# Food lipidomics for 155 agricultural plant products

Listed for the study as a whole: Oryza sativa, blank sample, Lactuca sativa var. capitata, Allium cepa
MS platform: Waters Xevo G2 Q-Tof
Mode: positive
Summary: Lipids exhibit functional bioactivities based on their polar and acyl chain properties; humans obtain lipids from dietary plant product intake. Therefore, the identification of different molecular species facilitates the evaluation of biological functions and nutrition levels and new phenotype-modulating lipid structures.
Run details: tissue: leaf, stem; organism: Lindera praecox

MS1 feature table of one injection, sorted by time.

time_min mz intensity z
11.21 190.960 5.7e2 -
11.22 111.094 6.4e2 -
11.22 1157.909 5.7e2 -
11.23 171.158 4.1e2 -
11.23 129.102 7.1e2 -
11.23 690.505 4.7e2 -
11.23 188.959 6.6e2 -
11.23 183.148 3.4e2 -
11.23 125.100 3.3e2 -
11.23 301.223 3.1e2 -
11.24 690.476 3.3e2 -
11.24 1108.036 3.5e2 -
11.25 1068.026 1.8e3 1
11.25 170.131 1.4e3 -
11.25 142.122 3.5e2 -
11.25 450.356 3.0e2 -
11.26 129.105 4.1e2 -
11.26 536.440 3.8e2 1
11.26 940.925 4.3e2 -
11.26 167.038 3.7e2 -
11.26 137.108 3.2e2 -
11.27 1109.054 5.3e2 -
11.27 1066.984 6.0e2 -
11.27 149.928 5.6e2 -
11.27 301.218 3.7e2 -
11.27 1108.049 3.6e2 -
11.28 1155.877 4.2e2 -
11.28 125.108 5.2e2 -
11.28 690.492 4.0e2 -
11.29 940.910 4.3e2 -
11.29 688.482 3.4e2 -
11.29 1157.886 3.6e2 -
11.29 279.158 3.1e2 -
11.30 1070.024 3.6e2 -
11.31 536.432 3.3e2 -
11.31 207.157 3.7e2 -
11.31 990.946 3.0e2 -
11.31 156.139 2.9e2 -
11.32 871.564 9.0e2 -
11.32 129.109 3.0e2 -
11.32 1245.082 5.5e2 -
11.32 142.124 3.6e2 -
11.33 139.126 3.8e2 -
11.33 427.373 5.4e2 -
11.34 690.519 3.3e2 -
11.34 169.132 6.9e2 -
11.35 536.449 3.8e2 -
11.35 1245.057 5.3e2 -
11.35 183.149 4.8e2 -
11.35 171.150 4.6e2 -
11.35 392.289 3.3e2 -
11.35 690.498 3.2e2 -
11.35 1035.956 5.2e2 -
11.36 1067.013 1.5e3 -
11.36 714.514 2.9e2 -
11.37 237.187 3.7e2 -
11.38 167.038 5.3e2 -
11.38 338.345 4.1e2 -
11.38 978.938 3.2e2 -
11.38 872.572 6.4e2 -
11.38 169.136 1.1e3 -
11.38 149.021 5.8e2 -
11.38 1244.045 4.5e2 -
11.38 1245.077 2.9e2 -
11.39 1068.042 6.8e2 -
11.39 1034.965 9.5e2 -
11.39 167.032 4.4e2 -
11.39 1109.077 3.4e2 -
11.40 151.125 5.1e2 -
11.40 137.108 3.4e2 -
11.40 129.106 3.2e2 -
11.40 714.494 3.8e2 -
11.40 1069.005 3.2e2 -
11.41 871.573 9.3e2 -
11.41 1285.008 4.3e2 -
11.41 188.959 8.7e2 -
11.41 129.104 4.6e2 -
11.41 158.150 3.8e2 -
11.41 149.932 8.0e2 -
11.41 301.216 4.4e2 -
11.41 1069.042 3.4e2 -
11.42 872.573 5.4e2 -
11.42 170.129 1.0e3 -
11.42 151.127 4.0e2 -
11.43 151.123 4.8e2 -
11.43 1035.984 4.2e2 -
11.43 1284.004 3.1e2 -
11.44 147.931 1.0e3 -
11.44 155.117 4.1e2 -
11.45 1196.134 1.5e3 1
11.45 207.163 3.7e2 -
11.45 1195.130 1.0e3 -
11.45 170.124 7.2e2 -
11.45 183.145 5.2e2 -
11.45 690.497 5.9e2 -
11.45 188.202 4.0e2 -
11.45 111.097 3.8e2 -
11.46 167.037 3.6e2 -
11.46 695.458 3.0e2 -
11.46 188.957 5.5e2 -
